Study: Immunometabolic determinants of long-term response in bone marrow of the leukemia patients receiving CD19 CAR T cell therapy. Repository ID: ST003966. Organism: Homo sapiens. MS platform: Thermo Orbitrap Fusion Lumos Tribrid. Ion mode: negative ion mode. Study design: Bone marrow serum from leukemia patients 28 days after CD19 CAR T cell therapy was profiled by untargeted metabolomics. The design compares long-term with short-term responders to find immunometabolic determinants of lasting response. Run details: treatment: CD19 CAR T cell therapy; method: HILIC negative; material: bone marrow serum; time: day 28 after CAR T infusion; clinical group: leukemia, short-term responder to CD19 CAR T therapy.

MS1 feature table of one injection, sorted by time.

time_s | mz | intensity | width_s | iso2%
381 | 186.0456 | 7.0e5 | 4 | 31
381 | 100.9335 | 2.6e5 | 5 | -
381 | 293.0336 | 2.5e5 | 3 | -
381 | 71.0138 | 2.3e5 | 5 | -
381 | 213.8893 | 2.0e5 | 6 | -
381 | 188.9497 | 1.9e5 | 5 | -
381 | 215.8863 | 1.3e5 | 6 | -
381 | 88.1287 | 1.0e5 | 2 | -
381 | 226.9685 | 8.8e4 | 5 | -
381 | 248.9165 | 8.4e4 | 5 | -
381 | 201.0380 | 4.7e5 | 5 | -
381 | 359.0752 | 1.4e5 | 3 | -
381 | 100.9258 | 9.5e4 | 9 | -
381 | 178.2960 | 8.1e4 | 6 | -
381 | 82.0299 | 7.3e4 | 5 | -
382 | 232.9761 | 4.8e5 | 5 | -
382 | 144.0666 | 2.4e5 | 6 | -
382 | 527.2143 | 2.2e5 | 4 | -
382 | 115.0208 | 1.3e5 | 6 | -
382 | 88.1296 | 8.8e4 | 3 | -
382 | 129.9944 | 8.0e4 | 7 | -
383 | 194.0459 | 1.0e6 | 4 | -
383 | 89.0179 | 3.7e5 | 2 | -
383 | 376.2262 | 1.3e5 | 4 | -
383 | 100.0039 | 1.1e5 | 4 | -
383 | 202.0414 | 7.7e4 | 5 | -
384 | 171.0275 | 1.8e5 | 12 | -
384 | 146.9830 | 1.1e5 | 11 | -
384 | 256.0594 | 1.1e6 | 7 | 29
384 | 171.8887 | 9.5e4 | 14 | -
385 | 167.0350 | 8.0e4 | 4 | -
385 | 258.0749 | 5.6e5 | 4 | 35
385 | 119.9469 | 2.6e5 | 36 | -
385 | 219.8454 | 2.1e5 | 9 | -
385 | 236.9529 | 2.1e5 | 6 | -
385 | 401.1820 | 1.4e5 | 4 | -
385 | 415.1977 | 1.3e5 | 3 | -
385 | 222.0983 | 1.2e5 | 4 | -
385 | 87.0200 | 9.4e4 | 4 | -
385 | 511.2919 | 7.3e4 | 4 | -
386 | 259.8161 | 5.1e5 | 9 | -
386 | 261.8924 | 3.7e5 | 9 | -
386 | 263.8894 | 2.7e5 | 9 | -
386 | 115.0037 | 2.2e5 | 15 | -
386 | 269.0667 | 1.7e5 | 4 | -
386 | 262.9867 | 1.5e5 | 4 | -
386 | 116.9322 | 1.2e5 | 14 | -
386 | 258.8189 | 1.0e5 | 12 | -
386 | 213.8798 | 8.3e4 | 7 | -
387 | 98.9719 | 1.4e5 | 5 | -
387 | 121.9440 | 9.6e4 | 30 | -
387 | 141.0130 | 9.1e4 | 5 | -
387 | 174.8872 | 8.4e4 | 15 | -
387 | 223.0975 | 7.7e4 | 4 | -
387 | 297.8691 | 7.6e4 | 6 | -
387 | 161.9137 | 1.3e5 | 20 | -
388 | 171.9469 | 4.3e5 | 7 | -
388 | 318.0288 | 6.8e5 | 3 | -
388 | 254.0801 | 5.1e5 | 3 | 34
388 | 146.0823 | 1.2e5 | 3 | -
388 | 276.0620 | 1.2e5 | 3 | -
388 | 350.2104 | 1.1e5 | 3 | -
389 | 281.0990 | 3.4e5 | 3 | -
389 | 307.0477 | 1.8e5 | 3 | -
389 | 615.1036 | 1.5e5 | 2 | -
389 | 320.0186 | 8.2e4 | 4 | -
389 | 185.0027 | 8.0e4 | 7 | -
390 | 194.9059 | 8.1e5 | 13 | -
390 | 191.0197 | 7.4e5 | 8 | -
390 | 88.0405 | 6.6e5 | 4 | -
390 | 155.0098 | 6.6e5 | 3 | -
390 | 100.9336 | 6.5e5 | 5 | -
390 | 111.0200 | 6.2e5 | 3 | -
390 | 115.9207 | 2.1e5 | 6 | -
390 | 267.1238 | 2.1e5 | 3 | -
390 | 261.0074 | 1.9e5 | 3 | -
390 | 133.0506 | 1.5e5 | 4 | -
390 | 222.0303 | 1.4e5 | 5 | -
390 | 195.9058 | 1.3e5 | 12 | -
390 | 223.0337 | 1.3e5 | 6 | -
390 | 198.1136 | 1.1e5 | 5 | -
390 | 134.8913 | 1.1e5 | 12 | -
390 | 394.0555 | 9.8e4 | 4 | -
390 | 200.0425 | 9.7e4 | 12 | -
390 | 264.9506 | 8.2e4 | 11 | -
390 | 432.9538 | 7.7e4 | 9 | -
390 | 353.1395 | 7.6e4 | 3 | -
390 | 257.9836 | 4.7e5 | 8 | -
390 | 247.0781 | 2.9e5 | 6 | -
390 | 246.0748 | 2.5e5 | 6 | -
390 | 169.0982 | 1.8e5 | 3 | -
390 | 132.9234 | 1.3e5 | 6 | -
390 | 352.1363 | 9.1e4 | 4 | -
390 | 156.9447 | 8.5e4 | 14 | -
390 | 85.0295 | 8.5e4 | 12 | -
390 | 72.0090 | 7.6e4 | 5 | -
390 | 142.9441 | 7.4e4 | 8 | -
391 | 148.0485 | 7.9e5 | 5 | -
391 | 147.0451 | 6.9e5 | 5 | -
391 | 129.0193 | 6.1e5 | 6 | -
391 | 147.0299 | 1.6e5 | 8 | -
391 | 318.9999 | 9.9e4 | 4 | -
391 | 261.0412 | 6.7e5 | 4 | 35
391 | 232.9761 | 3.1e5 | 5 | -
391 | 345.1385 | 1.9e5 | 4 | -
391 | 344.1351 | 1.9e5 | 4 | -
391 | 159.9392 | 1.8e5 | 26 | -
391 | 539.2507 | 1.4e5 | 4 | -
391 | 99.0087 | 1.3e5 | 7 | -
391 | 277.0151 | 1.3e5 | 4 | -
391 | 367.1054 | 1.3e5 | 7 | -
391 | 401.1819 | 1.3e5 | 3 | -
391 | 116.0505 | 1.2e5 | 5 | -
391 | 239.0595 | 9.3e4 | 6 | -
391 | 250.9815 | 8.1e4 | 8 | -
391 | 244.0826 | 7.4e4 | 8 | -
391 | 320.9969 | 7.3e4 | 3 | -
391 | 429.1551 | 7.3e4 | 3 | -
392 | 269.0878 | 5.5e5 | 6 | -
392 | 288.9657 | 2.4e5 | 4 | -
392 | 285.0856 | 2.0e5 | 4 | -
392 | 132.0124 | 1.5e5 | 9 | -
392 | 215.0446 | 1.2e5 | 7 | -
392 | 201.9575 | 1.0e5 | 5 | -
392 | 383.1459 | 8.6e4 | 5 | -
392 | 148.9912 | 7.9e4 | 17 | -
392 | 293.0491 | 1.2e5 | 6 | -
392 | 270.0078 | 1.0e5 | 3 | -
394 | 179.0561 | 8.6e5 | 7 | -
394 | 113.0244 | 2.6e5 | 9 | -
394 | 307.0477 | 1.7e5 | 3 | -
394 | 216.0876 | 1.3e5 | 5 | -
394 | 243.0180 | 8.1e4 | 5 | -
394 | 242.0518 | 7.4e5 | 7 | -
394 | 298.0700 | 1.9e5 | 15 | -
394 | 278.9813 | 1.5e5 | 7 | -
394 | 258.0748 | 1.3e5 | 3 | -
394 | 443.1562 | 9.5e4 | 3 | -
394 | 269.1029 | 8.1e4 | 4 | -
394 | 227.9732 | 8.0e4 | 12 | -
394 | 137.0356 | 7.4e4 | 5 | -
395 | 103.0035 | 8.6e5 | 2 | -
395 | 171.0663 | 8.3e5 | 3 | -
395 | 355.0129 | 8.0e5 | 2 | -
395 | 262.9867 | 5.1e5 | 2 | -
395 | 313.0462 | 4.9e5 | 3 | 36
395 | 277.0693 | 4.7e5 | 3 | -
395 | 129.0557 | 3.9e5 | 57 | -
395 | 197.0819 | 3.7e5 | 3 | -
395 | 335.0281 | 3.1e5 | 3 | 34
395 | 245.0433 | 2.7e5 | 7 | -
395 | 245.1395 | 2.3e5 | 3 | -
395 | 127.0764 | 2.0e5 | 2 | -
395 | 285.9787 | 2.0e5 | 3 | -
395 | 143.0349 | 2.0e5 | 8 | -
395 | 98.0247 | 1.8e5 | 12 | -
395 | 283.0789 | 1.8e5 | 5 | -
395 | 149.0455 | 1.6e5 | 3 | -
395 | 225.0768 | 1.6e5 | 2 | -
395 | 351.0021 | 1.5e5 | 3 | -
395 | 144.0454 | 1.4e5 | 7 | -
395 | 424.0471 | 1.2e5 | 2 | -
395 | 329.0203 | 1.2e5 | 3 | -
395 | 199.0976 | 1.2e5 | 9 | -
395 | 231.1238 | 1.0e5 | 3 | -
395 | 333.0648 | 9.7e4 | 2 | -
395 | 219.0456 | 9.3e4 | 2 | -
395 | 146.0611 | 9.2e4 | 4 | -
395 | 325.0890 | 9.1e4 | 11 | -
395 | 392.9870 | 8.6e4 | 3 | -
395 | 95.9761 | 8.5e4 | 2 | -
395 | 288.0765 | 8.3e4 | 3 | -
395 | 309.1710 | 8.2e4 | 25 | -
395 | 435.1511 | 8.1e4 | 2 | -
395 | 187.0976 | 1.1e6 | 3 | -
395 | 131.0349 | 8.6e5 | 3 | -
395 | 190.0510 | 3.0e5 | 5 | -
395 | 207.0774 | 2.5e5 | 4 | -
395 | 147.0663 | 2.5e5 | 3 | -
395 | 243.1238 | 2.5e5 | 4 | -
395 | 181.0143 | 2.1e5 | 2 | -
395 | 340.0651 | 1.6e5 | 3 | -
395 | 181.0718 | 1.3e5 | 3 | -
395 | 230.0128 | 9.9e4 | 2 | -
395 | 87.0452 | 9.7e4 | 3 | -
395 | 362.0472 | 8.4e4 | 3 | -
395 | 128.0353 | 7.6e4 | 11 | -
396 | 73.0295 | 1.2e6 | 6 | -
396 | 131.0906 | 9.2e5 | 6 | -
396 | 271.9630 | 5.9e5 | 3 | -
396 | 173.0819 | 5.5e5 | 3 | -
396 | 202.9289 | 1.9e5 | 3 | -
396 | 185.0819 | 1.3e5 | 4 | -
396 | 103.0067 | 1.2e5 | 2 | -
396 | 103.0058 | 1.2e5 | 3 | -
396 | 203.9351 | 7.2e4 | 2 | -
397 | 105.0162 | 5.6e5 | 3 | -
397 | 165.1484 | 2.0e5 | 5 | -
397 | 272.9691 | 1.9e5 | 2 | -
398 | 174.0772 | 2.0e5 | 4 | -
398 | 241.1082 | 1.4e5 | 2 | -
398 | 159.0663 | 1.4e5 | 4 | -
398 | 361.0601 | 8.1e4 | 2 | -
398 | 128.0717 | 2.1e5 | 7 | -
399 | 321.1473 | 1.2e5 | 8 | -
399 | 217.0483 | 3.2e5 | 4 | 30
399 | 219.0774 | 7.3e4 | 23 | -
400 | 168.0601 | 3.9e5 | 4 | -
400 | 255.8222 | 7.5e4 | 4 | -
400 | 192.0296 | 7.4e4 | 13 | -
400 | 261.1244 | 7.3e4 | 3 | -
401 | 145.0142 | 1.3e6 | 3 | -
401 | 176.0928 | 1.1e5 | 4 | -
401 | 213.8798 | 7.7e4 | 11 | -
402 | 171.9469 | 1.9e5 | 12 | -
402 | 155.0098 | 1.5e5 | 4 | -
402 | 111.0200 | 1.3e5 | 4 | -
404 | 357.1093 | 1.0e6 | 3 | 3
404 | 189.0405 | 2.2e5 | 4 | -
404 | 415.0681 | 2.0e5 | 4 | 31
404 | 199.0585 | 9.6e5 | 13 | -
404 | 403.0672 | 1.9e5 | 5 | -
404 | 313.1196 | 1.2e5 | 3 | -
404 | 439.1129 | 8.5e4 | 4 | -
404 | 113.0468 | 8.2e4 | 13 | -
405 | 285.9998 | 2.4e5 | 22 | 23
405 | 88.0404 | 1.7e5 | 3 | -
405 | 170.8333 | 7.4e4 | 7 | -
405 | 218.1033 | 7.3e5 | 3 | -
405 | 156.0527 | 7.0e5 | 13 | -
405 | 119.0169 | 5.9e5 | 20 | -
405 | 330.0291 | 2.1e5 | 3 | -
405 | 242.1763 | 9.3e4 | 26 | -
405 | 283.1641 | 8.9e4 | 4 | -
405 | 209.9342 | 7.3e4 | 7 | -
406 | 212.0904 | 9.8e5 | 5 | -
406 | 194.9059 | 9.4e5 | 7 | -
406 | 131.0906 | 8.0e5 | 5 | -
406 | 208.9346 | 8.0e5 | 7 | -
406 | 210.9315 | 3.3e5 | 7 | -
406 | 155.0018 | 2.9e5 | 22 | -
406 | 179.0381 | 2.8e5 | 19 | -
406 | 232.9247 | 2.6e5 | 8 | -
406 | 286.9120 | 2.6e5 | 6 | -
406 | 96.9762 | 2.0e5 | 11 | -
406 | 272.8832 | 1.7e5 | 6 | -
406 | 341.9661 | 1.6e5 | 13 | -
406 | 245.9837 | 1.5e5 | 6 | -
406 | 218.0934 | 1.5e5 | 13 | -
406 | 290.9688 | 1.4e5 | 7 | -
406 | 100.9336 | 1.4e5 | 7 | -
406 | 117.0557 | 1.3e5 | 49 | -
406 | 182.0320 | 1.3e5 | 12 | -
406 | 235.9536 | 1.1e5 | 7 | -
406 | 294.0936 | 1.1e5 | 5 | -
406 | 188.0460 | 1.1e5 | 6 | -
406 | 288.9090 | 9.5e4 | 6 | -
406 | 224.0565 | 8.5e4 | 10 | -
406 | 195.9058 | 1.4e5 | 7 | -
406 | 116.0099 | 1.3e5 | 13 | -
406 | 196.9020 | 9.2e4 | 7 | -
406 | 174.9340 | 8.3e4 | 14 | -
406 | 118.9695 | 8.2e4 | 14 | -
407 | 94.9806 | 1.6e5 | 26 | -
407 | 72.9931 | 1.0e5 | 24 | -
408 | 146.9659 | 4.1e5 | 7 | -
408 | 116.9724 | 2.4e5 | 13 | -
408 | 217.0030 | 5.4e5 | 11 | -
408 | 181.0367 | 3.2e5 | 3 | -
408 | 217.0483 | 1.2e5 | 3 | -
409 | 172.9579 | 5.1e5 | 7 | -
409 | 98.9719 | 1.9e5 | 10 | -
409 | 154.9474 | 1.3e5 | 10 | -
409 | 204.9363 | 8.2e4 | 3 | -
409 | 235.0724 | 7.7e4 | 4 | -
409 | 196.9943 | 2.3e5 | 4 | -
409 | 202.9389 | 1.9e5 | 3 | -
410 | 221.0306 | 4.3e5 | 2 | -
410 | 87.0200 | 3.6e5 | 7 | -
410 | 181.0718 | 3.5e5 | 3 | -
410 | 228.0643 | 2.1e5 | 4 | -
410 | 112.9900 | 1.1e5 | 14 | -
410 | 269.0879 | 1.1e5 | 2 | -
412 | 434.9483 | 1.7e5 | 13 | -
412 | 171.0065 | 1.2e5 | 5 | -
412 | 328.9006 | 1.0e5 | 11 | -
413 | 142.9752 | 1.0e6 | 5 | 6
413 | 187.0014 | 8.0e5 | 6 | 7
413 | 646.8773 | 6.8e5 | 4 | 48
413 | 454.9191 | 2.6e5 | 4 | -
413 | 132.9464 | 2.5e5 | 6 | -
413 | 338.9295 | 2.2e5 | 3 | -
413 | 356.9414 | 2.1e5 | 4 | -
413 | 436.9067 | 1.3e5 | 4 | -
413 | 744.8549 | 1.2e5 | 4 | -
413 | 552.8968 | 1.2e5 | 3 | -
413 | 394.2519 | 1.1e5 | 5 | -
413 | 382.9557 | 8.8e4 | 5 | -
413 | 97.9772 | 7.8e4 | 4 | -
413 | 134.9436 | 7.7e4 | 15 | -
413 | 157.2616 | 7.5e4 | 4 | -
413 | 156.7204 | 8.8e4 | 4 | -
415 | 210.9626 | 2.9e5 | 8 | -
415 | 336.9711 | 2.8e5 | 13 | -
415 | 238.9940 | 1.6e5 | 18 | -
415 | 184.0979 | 7.4e5 | 4 | -
415 | 138.0131 | 3.3e5 | 4 | -
415 | 235.1214 | 7.5e4 | 5 | -
417 | 221.0307 | 5.3e5 | 3 | -
417 | 132.9464 | 1.7e5 | 10 | -
417 | 159.9653 | 9.0e4 | 9 | -
418 | 160.0615 | 1.7e5 | 4 | -
418 | 246.0207 | 7.1e5 | 4 | 8
418 | 87.0200 | 4.7e5 | 6 | -
418 | 328.1073 | 1.8e5 | 4 | -
418 | 248.9953 | 1.2e5 | 4 | -
418 | 150.0396 | 1.0e5 | 5 | -
418 | 441.9751 | 7.3e4 | 4 | -
419 | 221.9763 | 9.3e4 | 4 | -
419 | 335.0509 | 8.8e4 | 3 | -
419 | 230.0468 | 3.4e5 | 4 | 5
419 | 233.0213 | 9.1e4 | 4 | -
419 | 99.0087 | 7.5e4 | 5 | -
420 | 144.0666 | 1.8e5 | 5 | -
422 | 196.9943 | 3.3e5 | 10 | -
422 | 155.0826 | 2.5e5 | 5 | -
422 | 98.9719 | 2.3e5 | 10 | -
422 | 155.0018 | 1.9e5 | 14 | -
422 | 154.9474 | 1.8e5 | 15 | -
422 | 174.9540 | 1.0e5 | 9 | -
422 | 256.9610 | 1.0e5 | 7 | -
422 | 99.0086 | 8.9e4 | 2 | -
422 | 173.9574 | 7.5e4 | 10 | -
423 | 116.9285 | 1.3e6 | 5 | -
423 | 194.9886 | 7.3e4 | 16 | -
423 | 172.9579 | 7.4e5 | 14 | -
423 | 236.9528 | 2.4e5 | 6 | -
423 | 232.9247 | 2.0e5 | 8 | -
423 | 112.9879 | 2.0e5 | 19 | -
423 | 255.0874 | 1.9e5 | 3 | -
423 | 234.9758 | 1.6e5 | 17 | -
423 | 250.9816 | 8.5e4 | 8 | -
423 | 210.9313 | 8.5e4 | 7 | -
424 | 199.0585 | 7.5e5 | 16 | -
424 | 194.9059 | 2.8e5 | 6 | -
424 | 146.9659 | 2.1e5 | 6 | -
424 | 208.9346 | 1.8e5 | 7 | -
424 | 129.0305 | 1.3e5 | 7 | -
424 | 174.9340 | 9.3e4 | 15 | -
424 | 86.0247 | 8.1e4 | 8 | -
424 | 235.0352 | 7.4e4 | 9 | -
424 | 274.0028 | 8.2e4 | 3 | -
425 | 160.0615 | 1.7e5 | 4 | -
425 | 96.9762 | 1.9e5 | 18 | -
425 | 117.9286 | 1.7e5 | 14 | -
425 | 99.9257 | 1.0e5 | 15 | -
426 | 158.9391 | 1.1e6 | 15 | 3
426 | 217.0482 | 3.7e5 | 7 | 31
426 | 159.9392 | 1.2e5 | 15 | -
426 | 171.9469 | 1.2e5 | 9 | -
426 | 99.0087 | 1.1e5 | 4 | -
426 | 143.9914 | 9.3e4 | 14 | -
426 | 114.9340 | 8.0e4 | 15 | -
426 | 116.0099 | 2.0e5 | 5 | -
427 | 113.9889 | 1.5e5 | 20 | -
427 | 181.0366 | 1.1e5 | 3 | -
428 | 133.0506 | 7.3e5 | 7 | -
428 | 313.1142 | 9.8e4 | 6 | -
428 | 123.9020 | 8.2e4 | 17 | -
429 | 74.0247 | 4.4e5 | 3 | -
429 | 198.0384 | 1.9e5 | 3 | -
429 | 296.0987 | 7.2e5 | 3 | -
430 | 217.0030 | 6.1e5 | 19 | -
430 | 115.0036 | 5.7e5 | 10 | -
430 | 254.9610 | 1.8e5 | 8 | -
430 | 155.0017 | 1.7e5 | 2 | -
430 | 117.0193 | 1.2e5 | 21 | -
430 | 337.0546 | 1.1e5 | 8 | -
430 | 299.0062 | 7.6e4 | 14 | -
430 | 341.9661 | 7.4e4 | 10 | -
431 | 241.0084 | 1.2e5 | 3 | -
431 | 129.0193 | 1.1e5 | 20 | -
431 | 226.0333 | 1.1e5 | 6 | -
431 | 126.0196 | 1.2e6 | 5 | -
431 | 144.0302 | 1.0e6 | 5 | -
431 | 116.0099 | 4.6e5 | 6 | -
431 | 82.0298 | 2.2e5 | 6 | -
431 | 114.0196 | 1.4e5 | 8 | -
431 | 191.0197 | 1.3e5 | 11 | -
431 | 324.0937 | 1.2e5 | 6 | -
431 | 253.0565 | 1.0e5 | 8 | -
431 | 300.0573 | 9.8e4 | 9 | -
431 | 281.0616 | 9.2e4 | 12 | -
431 | 115.0259 | 8.0e4 | 5 | -
432 | 285.9999 | 1.7e5 | 9 | 27
432 | 139.0261 | 1.3e5 | 13 | -
432 | 147.0662 | 1.3e5 | 10 | -
432 | 152.9958 | 1.1e5 | 4 | -
432 | 257.9836 | 1.0e5 | 6 | -
432 | 267.0721 | 9.4e4 | 7 | -
